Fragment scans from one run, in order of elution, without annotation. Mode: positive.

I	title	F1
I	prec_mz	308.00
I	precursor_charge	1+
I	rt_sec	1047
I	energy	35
m/e | Abundance
175.02 | 8
180.07 | 3
201.97 | 28
208.09 | 8
209.15 | 9
216.08 | 2
223.03 | 2
238.04 | 3
244.05 | 89
245.05 | 12
265.96 | 53
280.02 | 100

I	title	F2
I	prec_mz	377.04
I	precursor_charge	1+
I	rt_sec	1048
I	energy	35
m/e | Abundance
307.95 | 32
308.95 | 100

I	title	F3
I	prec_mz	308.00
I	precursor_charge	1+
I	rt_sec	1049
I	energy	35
m/e | Abundance
175.06 | 8
180.06 | 4
201.99 | 27
208.09 | 7
209.11 | 9
216.12 | 3
223.09 | 2
238.00 | 3
244.04 | 89
245.13 | 12
265.95 | 55
279.98 | 100

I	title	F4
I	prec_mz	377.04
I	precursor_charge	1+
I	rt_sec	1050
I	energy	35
m/e | Abundance
307.99 | 29
308.99 | 100

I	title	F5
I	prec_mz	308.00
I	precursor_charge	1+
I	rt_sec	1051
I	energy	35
m/e | Abundance
175.01 | 9
180.13 | 3
201.98 | 29
208.09 | 8
209.11 | 9
216.06 | 3
223.07 | 2
238.06 | 3
244.05 | 90
245.07 | 13
265.97 | 53
280.01 | 100

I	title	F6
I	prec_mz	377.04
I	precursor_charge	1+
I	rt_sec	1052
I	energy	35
m/e | Abundance
308.02 | 30
309.01 | 100

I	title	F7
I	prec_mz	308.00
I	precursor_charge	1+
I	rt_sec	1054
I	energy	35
m/e | Abundance
174.99 | 9
180.15 | 3
202.01 | 31
208.09 | 7
209.16 | 9
216.08 | 2
222.96 | 2
237.98 | 3
244.07 | 92
245.07 | 13
265.94 | 53
279.99 | 100

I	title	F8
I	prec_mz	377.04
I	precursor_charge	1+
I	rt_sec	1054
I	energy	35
m/e | Abundance
307.98 | 30
308.96 | 100

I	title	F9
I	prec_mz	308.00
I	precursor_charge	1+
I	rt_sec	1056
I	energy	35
m/e | Abundance
175.09 | 8
180.15 | 4
202.00 | 29
208.08 | 8
209.10 | 9
238.06 | 3
244.06 | 88
245.15 | 11
265.93 | 52
280.02 | 100

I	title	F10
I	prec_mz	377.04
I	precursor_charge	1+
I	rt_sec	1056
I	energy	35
m/e | Abundance
307.98 | 32
308.97 | 100

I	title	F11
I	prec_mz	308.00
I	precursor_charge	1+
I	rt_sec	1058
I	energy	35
m/e | Abundance
175.02 | 9
180.18 | 3
202.01 | 28
208.10 | 7
209.10 | 9
216.11 | 3
222.98 | 2
238.08 | 3
244.07 | 86
245.12 | 12
265.96 | 55
280.03 | 100

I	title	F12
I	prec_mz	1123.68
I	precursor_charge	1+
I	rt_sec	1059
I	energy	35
m/e | Abundance
863.45 | 3
994.60 | 8
1037.62 | 4
1065.60 | 100
1066.55 | 4
1095.76 | 4
1105.63 | 24

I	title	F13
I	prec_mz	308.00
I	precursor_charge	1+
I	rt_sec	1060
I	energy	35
m/e | Abundance
174.98 | 9
180.09 | 4
202.02 | 28
208.09 | 7
209.15 | 9
216.13 | 2
223.02 | 2
238.03 | 3
244.06 | 90
245.04 | 12
266.05 | 50
280.03 | 100

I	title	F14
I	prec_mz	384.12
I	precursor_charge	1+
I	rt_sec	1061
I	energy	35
m/e | Abundance
252.08 | 100

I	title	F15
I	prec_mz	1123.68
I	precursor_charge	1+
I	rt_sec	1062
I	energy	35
m/e | Abundance
863.43 | 3
994.59 | 7
1037.61 | 4
1065.59 | 100
1066.72 | 4
1095.68 | 3
1105.63 | 26

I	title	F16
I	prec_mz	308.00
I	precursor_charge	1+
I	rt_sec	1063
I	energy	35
m/e | Abundance
175.07 | 9
180.21 | 3
202.08 | 28
208.07 | 8
209.11 | 10
216.03 | 2
223.09 | 2
238.00 | 3
244.05 | 90
245.14 | 12
265.94 | 52
280.00 | 100

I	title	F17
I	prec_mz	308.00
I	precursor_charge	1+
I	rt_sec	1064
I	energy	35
m/e | Abundance
174.97 | 8
180.06 | 3
202.05 | 28
208.07 | 8
209.06 | 9
216.12 | 2
222.98 | 2
237.94 | 3
244.06 | 89
245.13 | 13
265.93 | 54
279.99 | 100

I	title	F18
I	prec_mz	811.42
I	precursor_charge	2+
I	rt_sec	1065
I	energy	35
m/e | Abundance
308.25 | 3
666.18 | 15
680.17 | 53
681.08 | 9
722.71 | 14
723.52 | 3
727.80 | 4
736.70 | 100
737.53 | 18
788.23 | 20
789.04 | 5
793.29 | 7
794.16 | 4
801.74 | 5
994.50 | 3
1065.53 | 7
1066.48 | 5
1164.49 | 14
1165.55 | 13
1166.60 | 4
1221.56 | 6
1222.57 | 7

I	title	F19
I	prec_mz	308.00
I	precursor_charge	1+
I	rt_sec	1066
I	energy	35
m/e | Abundance
175.03 | 9
180.08 | 4
201.99 | 28
208.10 | 8
209.08 | 8
216.15 | 2
222.97 | 2
238.02 | 3
244.07 | 90
245.07 | 12
265.93 | 50
280.02 | 100

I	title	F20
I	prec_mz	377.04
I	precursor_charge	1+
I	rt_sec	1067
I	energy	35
m/e | Abundance
307.99 | 32
308.98 | 100
331.18 | 2

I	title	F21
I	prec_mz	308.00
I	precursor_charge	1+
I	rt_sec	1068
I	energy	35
m/e | Abundance
175.00 | 10
180.10 | 3
202.05 | 30
208.08 | 8
209.09 | 10
216.15 | 2
223.08 | 2
238.01 | 3
244.07 | 92
245.17 | 11
265.93 | 57
279.99 | 100

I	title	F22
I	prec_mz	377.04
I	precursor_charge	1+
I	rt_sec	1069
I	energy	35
m/e | Abundance
308.00 | 29
309.00 | 100

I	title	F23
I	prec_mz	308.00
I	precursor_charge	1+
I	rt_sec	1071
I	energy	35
m/e | Abundance
174.96 | 10
180.12 | 4
201.97 | 28
208.11 | 8
209.22 | 8
216.10 | 3
238.10 | 3
244.03 | 86
245.12 | 12
265.97 | 49
280.00 | 100

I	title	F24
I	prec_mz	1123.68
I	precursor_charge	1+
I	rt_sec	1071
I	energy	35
m/e | Abundance
863.56 | 2
994.57 | 7
1037.66 | 4
1065.61 | 100
1066.67 | 3
1095.63 | 4
1105.66 | 24

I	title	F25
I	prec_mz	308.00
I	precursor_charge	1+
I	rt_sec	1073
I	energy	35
m/e | Abundance
174.99 | 8
180.18 | 4
201.98 | 27
208.08 | 7
209.10 | 9
216.16 | 2
238.00 | 3
244.08 | 87
245.15 | 12
265.92 | 53
280.02 | 100

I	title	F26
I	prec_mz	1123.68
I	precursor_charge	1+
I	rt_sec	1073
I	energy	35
m/e | Abundance
863.60 | 2
994.56 | 8
1037.60 | 5
1065.63 | 100
1066.61 | 4
1095.61 | 4
1105.65 | 25

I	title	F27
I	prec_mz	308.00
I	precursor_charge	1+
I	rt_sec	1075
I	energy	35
m/e | Abundance
175.01 | 8
180.19 | 4
202.07 | 28
208.11 | 8
209.10 | 10
216.09 | 2
223.02 | 2
237.99 | 3
244.04 | 93
245.07 | 11
265.93 | 52
280.00 | 100

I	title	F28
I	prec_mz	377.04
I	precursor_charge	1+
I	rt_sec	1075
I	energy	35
m/e | Abundance
307.98 | 31
308.98 | 100

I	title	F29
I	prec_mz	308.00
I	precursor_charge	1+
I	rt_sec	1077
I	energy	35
m/e | Abundance
174.97 | 9
180.17 | 4
201.97 | 29
208.08 | 8
209.19 | 10
216.14 | 2
238.06 | 4
244.05 | 87
245.09 | 12
266.00 | 55
279.99 | 100

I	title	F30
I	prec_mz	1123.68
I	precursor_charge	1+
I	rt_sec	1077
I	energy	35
m/e | Abundance
863.61 | 2
994.58 | 7
1037.62 | 4
1065.62 | 100
1066.62 | 3
1095.65 | 4
1105.62 | 23

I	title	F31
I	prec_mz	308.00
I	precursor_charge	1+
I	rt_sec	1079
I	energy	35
m/e | Abundance
174.94 | 10
180.13 | 3
201.98 | 30
208.10 | 7
209.08 | 9
216.19 | 2
222.97 | 3
238.03 | 3
244.05 | 90
245.13 | 12
265.93 | 55
279.99 | 100

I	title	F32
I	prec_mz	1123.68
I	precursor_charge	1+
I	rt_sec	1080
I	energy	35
m/e | Abundance
863.42 | 3
994.58 | 8
1037.65 | 4
1065.63 | 100
1066.65 | 4
1095.64 | 3
1105.68 | 25

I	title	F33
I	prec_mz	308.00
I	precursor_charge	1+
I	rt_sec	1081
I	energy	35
m/e | Abundance
175.06 | 8
180.05 | 4
201.98 | 29
208.08 | 7
209.20 | 10
238.02 | 3
244.03 | 88
245.12 | 13
265.92 | 54
279.99 | 100

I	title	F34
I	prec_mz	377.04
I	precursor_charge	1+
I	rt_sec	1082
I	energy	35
m/e | Abundance
308.00 | 29
309.00 | 100

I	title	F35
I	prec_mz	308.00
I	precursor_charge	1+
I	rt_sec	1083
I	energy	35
m/e | Abundance
175.00 | 9
180.07 | 4
202.09 | 29
208.10 | 8
209.10 | 10
216.10 | 2
223.09 | 2
238.07 | 3
244.06 | 93
245.06 | 13
265.95 | 55
279.99 | 100

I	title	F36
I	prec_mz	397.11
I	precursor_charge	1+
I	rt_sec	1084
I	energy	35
m/e | Abundance
185.10 | 17
191.06 | 12
203.07 | 62
217.03 | 100
235.06 | 42
236.20 | 3
349.11 | 4
353.20 | 19
365.27 | 6
379.12 | 65

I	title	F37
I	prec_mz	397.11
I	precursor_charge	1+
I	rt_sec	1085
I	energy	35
m/e | Abundance
185.06 | 17
191.08 | 11
203.15 | 50
217.03 | 100
235.04 | 43
349.17 | 3
353.12 | 21
365.21 | 2
379.15 | 61

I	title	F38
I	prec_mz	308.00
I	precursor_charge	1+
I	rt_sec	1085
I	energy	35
m/e | Abundance
175.07 | 9
180.05 | 4
202.08 | 27
208.08 | 7
209.12 | 9
216.15 | 3
223.05 | 2
238.02 | 3
244.05 | 83
245.14 | 13
265.98 | 53
280.02 | 100

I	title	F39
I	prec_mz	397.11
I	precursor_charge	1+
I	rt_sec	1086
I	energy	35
m/e | Abundance
185.12 | 14
191.08 | 14
203.06 | 59
217.02 | 100
235.11 | 40
349.13 | 3
353.21 | 25
379.12 | 69

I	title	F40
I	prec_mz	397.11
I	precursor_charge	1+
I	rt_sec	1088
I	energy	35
m/e | Abundance
185.11 | 19
191.12 | 11
203.17 | 66
217.06 | 100
235.06 | 46
349.12 | 3
353.27 | 22
379.14 | 72

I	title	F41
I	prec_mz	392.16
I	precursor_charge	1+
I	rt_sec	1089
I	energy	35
m/e | Abundance
149.12 | 9
167.04 | 3
177.17 | 2
195.09 | 43
212.89 | 100
310.06 | 6
357.02 | 5
373.28 | 5
374.29 | 30
374.96 | 30

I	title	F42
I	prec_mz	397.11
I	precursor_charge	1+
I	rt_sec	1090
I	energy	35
m/e | Abundance
185.16 | 14
191.05 | 9
199.15 | 2
203.14 | 54
217.08 | 100
235.16 | 41
349.18 | 3
353.23 | 24
379.15 | 63

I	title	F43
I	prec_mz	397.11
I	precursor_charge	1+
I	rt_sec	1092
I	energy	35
m/e | Abundance
185.03 | 17
191.16 | 11
203.06 | 53
217.05 | 100
235.07 | 45
349.16 | 4
353.13 | 22
365.15 | 2
379.19 | 73

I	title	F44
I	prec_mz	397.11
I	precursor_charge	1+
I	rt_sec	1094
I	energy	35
m/e | Abundance
185.06 | 18
191.10 | 13
203.15 | 58
217.03 | 100
235.13 | 40
236.15 | 4
349.27 | 3
353.14 | 20
365.15 | 7
379.10 | 67

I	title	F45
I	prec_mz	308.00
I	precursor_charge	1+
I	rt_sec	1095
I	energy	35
m/e | Abundance
174.94 | 9
179.99 | 4
202.00 | 30
208.09 | 8
209.04 | 9
223.00 | 3
237.99 | 4
244.08 | 86
245.12 | 13
265.92 | 53
279.99 | 100

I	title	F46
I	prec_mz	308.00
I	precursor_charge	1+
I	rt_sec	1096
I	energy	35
m/e | Abundance
175.09 | 8
180.11 | 4
202.00 | 29
208.09 | 8
209.10 | 10
216.09 | 2
223.05 | 3
237.97 | 3
244.09 | 91
245.11 | 14
265.95 | 54
280.00 | 100

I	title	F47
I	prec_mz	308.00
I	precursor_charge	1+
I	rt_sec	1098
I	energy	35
m/e | Abundance
175.08 | 9
179.99 | 4
202.00 | 31
208.07 | 7
209.17 | 9
216.10 | 3
238.01 | 3
244.03 | 89
245.06 | 14
265.94 | 53
280.09 | 100

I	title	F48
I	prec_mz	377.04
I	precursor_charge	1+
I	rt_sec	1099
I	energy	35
m/e | Abundance
308.00 | 31
308.98 | 100

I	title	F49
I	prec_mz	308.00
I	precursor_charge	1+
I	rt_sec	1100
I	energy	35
m/e | Abundance
174.97 | 9
180.05 | 3
201.99 | 28
208.09 | 8
209.13 | 10
216.05 | 2
223.00 | 2
238.02 | 2
244.03 | 91
245.05 | 13
265.96 | 56
280.00 | 100

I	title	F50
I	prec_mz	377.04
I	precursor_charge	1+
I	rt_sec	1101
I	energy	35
m/e | Abundance
308.00 | 30
309.00 | 100

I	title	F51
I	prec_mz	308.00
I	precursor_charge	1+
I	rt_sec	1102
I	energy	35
m/e | Abundance
174.99 | 9
180.10 | 3
201.98 | 28
208.09 | 8
209.21 | 9
216.09 | 3
223.08 | 3
238.02 | 3
244.05 | 90
245.07 | 13
265.95 | 53
279.98 | 100

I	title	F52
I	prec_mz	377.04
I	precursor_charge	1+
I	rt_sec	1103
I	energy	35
m/e | Abundance
308.02 | 30
309.00 | 100

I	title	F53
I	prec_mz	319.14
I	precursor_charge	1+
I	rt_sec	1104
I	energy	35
m/e | Abundance
157.16 | 100
185.15 | 7
301.09 | 3

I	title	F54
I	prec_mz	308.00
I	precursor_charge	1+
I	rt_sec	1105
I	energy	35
m/e | Abundance
175.02 | 8
180.08 | 4
202.02 | 29
208.10 | 8
209.17 | 10
216.07 | 2
222.97 | 2
238.03 | 3
244.06 | 92
245.06 | 13
265.97 | 51
280.01 | 100

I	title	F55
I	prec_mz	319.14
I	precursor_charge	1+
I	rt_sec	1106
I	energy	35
m/e | Abundance
157.09 | 100
185.09 | 5

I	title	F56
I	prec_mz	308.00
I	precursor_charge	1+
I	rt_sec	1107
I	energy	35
m/e | Abundance
175.04 | 9
180.12 | 3
202.01 | 30
208.08 | 7
209.07 | 10
216.17 | 2
222.96 | 2
238.04 | 3
244.06 | 91
245.06 | 14
265.96 | 53
280.03 | 100

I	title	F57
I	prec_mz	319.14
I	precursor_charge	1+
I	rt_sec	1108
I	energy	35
m/e | Abundance
157.11 | 100
185.06 | 7

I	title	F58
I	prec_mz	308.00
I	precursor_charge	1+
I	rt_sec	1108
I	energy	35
m/e | Abundance
175.00 | 9
180.15 | 3
202.00 | 30
208.09 | 8
209.10 | 9
216.16 | 2
223.04 | 2
238.08 | 3
244.07 | 91
245.13 | 11
265.97 | 55
280.02 | 100

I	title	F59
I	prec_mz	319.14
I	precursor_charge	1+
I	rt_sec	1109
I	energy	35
m/e | Abundance
157.07 | 100
158.13 | 2
185.08 | 6

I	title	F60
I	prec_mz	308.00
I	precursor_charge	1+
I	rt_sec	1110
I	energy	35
m/e | Abundance
175.09 | 9
180.16 | 4
201.98 | 31
208.10 | 8
209.16 | 10
216.13 | 2
237.96 | 3
244.06 | 90
245.17 | 13
265.93 | 54
280.00 | 100

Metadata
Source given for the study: Hevea brasiliensis
Acquired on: LTQ-FT (Thermo Fisher Scientific)
Sample: isolate: KDRI2022_MSR1_SSP002; organism: Hevea brasiliensis; tissue: leaf
Title: Hevea brasiliensis leaf metabolite analysis
